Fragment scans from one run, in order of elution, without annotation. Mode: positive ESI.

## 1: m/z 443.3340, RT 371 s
m/z 122.102=74, 135.112=70, 201.086=89, 267.057=79, 277.094=68, 297.139=77, 373.163=70, 424.323=88, 425.228=74, 443.333=999

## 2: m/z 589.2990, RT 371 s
m/z 133.089=56, 195.060=47, 227.203=81, 377.327=48, 457.220=61, 462.703=51, 469.351=119, 509.400=57, 512.421=51, 589.296=999

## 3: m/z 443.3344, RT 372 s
m/z 112.118=92, 115.076=89, 133.084=85, 169.204=84, 280.246=74, 283.025=85, 347.319=111, 363.309=232, 381.159=98, 443.333=999

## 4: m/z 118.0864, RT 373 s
m/z 117.053=55, 118.063=131, 118.085=999, 118.124=121

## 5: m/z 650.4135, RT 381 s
m/z 133.086=260, 177.111=131, 221.136=118, 271.271=128, 371.225=113, 553.427=169, 554.438=131, 570.457=999, 571.458=233, 575.412=113

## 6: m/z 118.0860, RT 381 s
m/z 104.882=41, 118.088=999

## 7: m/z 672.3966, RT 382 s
m/z 252.165=55, 262.120=43, 303.108=39, 366.126=41, 575.412=999, 576.416=376, 576.489=44, 577.416=159, 591.387=142, 593.394=61

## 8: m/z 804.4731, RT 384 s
m/z 242.236=49, 583.275=48, 693.148=42, 703.537=140, 704.560=55, 707.491=999, 708.495=319, 709.492=92, 724.456=45, 788.446=48

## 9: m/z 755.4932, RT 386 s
m/z 117.088=199, 127.153=199, 133.086=228, 459.283=179, 642.479=264, 658.510=999, 659.510=459, 660.515=232, 663.468=403, 738.450=222

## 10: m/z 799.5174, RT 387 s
m/z 177.112=64, 221.137=71, 584.299=67, 685.496=75, 702.535=999, 703.538=327, 704.537=155, 707.488=257, 782.474=90, 782.491=64

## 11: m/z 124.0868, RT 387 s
m/z 123.083=156, 123.092=113, 123.096=264, 124.039=269, 124.087=999

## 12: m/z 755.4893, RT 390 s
m/z 459.279=230, 641.477=238, 658.506=999, 659.515=706, 660.523=287, 663.458=386, 679.405=219, 711.438=205, 753.320=260, 753.374=227

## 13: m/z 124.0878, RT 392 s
m/z 109.039=158, 124.086=999

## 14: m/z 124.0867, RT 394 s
m/z 107.059=115, 124.087=999

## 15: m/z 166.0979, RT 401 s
m/z 80.944=520, 95.940=311, 120.081=554, 124.086=999, 125.083=353, 125.990=386, 140.048=168, 166.101=932

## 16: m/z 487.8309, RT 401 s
m/z 89.063=562, 133.087=847, 177.110=517, 243.151=526, 377.223=571, 385.174=776, 391.343=999, 408.366=776, 417.983=526, 477.355=936

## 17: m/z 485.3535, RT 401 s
m/z 89.058=999, 111.121=598, 133.087=887, 210.118=598, 221.138=681, 243.153=831, 295.691=710, 319.286=616, 321.185=663, 391.341=934

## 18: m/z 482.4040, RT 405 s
m/z 89.062=248, 166.089=272, 177.112=248, 181.048=252, 324.038=272, 340.289=256, 465.372=999, 466.373=503, 478.328=268, 482.398=764

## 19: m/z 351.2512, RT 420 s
m/z 95.101=185, 115.076=224, 133.093=176, 151.100=599, 265.028=170, 294.182=188, 305.125=151, 333.303=151, 349.214=188, 351.254=999

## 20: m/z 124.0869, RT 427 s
m/z 123.053=124, 123.075=113, 123.090=233, 123.108=145, 123.936=55, 123.961=98, 124.038=230, 124.087=999, 124.113=92

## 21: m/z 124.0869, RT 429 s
m/z 115.962=54, 124.086=999

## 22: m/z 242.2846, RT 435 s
m/z 97.104=190, 125.048=162, 138.914=182, 139.111=253, 174.935=186, 182.074=229, 223.205=209, 226.149=190, 234.740=162, 242.287=999

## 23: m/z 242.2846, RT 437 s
m/z 127.146=169, 141.163=146, 175.954=114, 177.974=119, 179.908=125, 182.090=143, 206.109=131, 242.281=999

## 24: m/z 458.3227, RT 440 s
m/z 131.074=578, 133.084=537, 165.087=694, 210.119=537, 264.859=578, 351.205=793, 361.330=842, 362.321=537, 372.287=636, 449.314=999

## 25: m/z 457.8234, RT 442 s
m/z 89.061=458, 173.079=472, 221.134=451, 313.209=715, 351.704=708, 352.355=652, 378.355=618, 399.275=451, 449.313=999, 449.807=534

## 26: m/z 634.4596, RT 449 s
m/z 122.984=45, 124.085=49, 173.154=70, 191.006=46, 211.047=49, 233.037=46, 254.817=50, 325.213=49, 564.433=48, 634.456=999

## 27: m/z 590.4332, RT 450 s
m/z 118.091=65, 149.055=60, 179.132=63, 198.232=69, 211.114=72, 411.358=64, 412.363=83, 530.323=64, 570.454=66, 590.431=999

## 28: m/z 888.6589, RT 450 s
m/z 101.056=187, 117.106=179, 157.121=432, 215.167=253, 228.210=206, 283.169=182, 349.260=179, 466.185=173, 872.634=198, 888.658=999

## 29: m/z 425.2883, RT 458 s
m/z 97.101=30, 135.006=35, 229.811=39, 235.054=30, 243.137=31, 257.152=39, 283.959=31, 291.980=31, 324.319=35, 425.287=999

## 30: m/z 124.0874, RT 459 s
m/z 111.853=71, 124.088=999

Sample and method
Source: Homo sapiens
Instrument: maXis
Material: skin swab, Armpit
Treatment: common beauty products applied
Time: week 6
Clinical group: healthy
Method: C18 positive ESI, maXis Q-TOF
Data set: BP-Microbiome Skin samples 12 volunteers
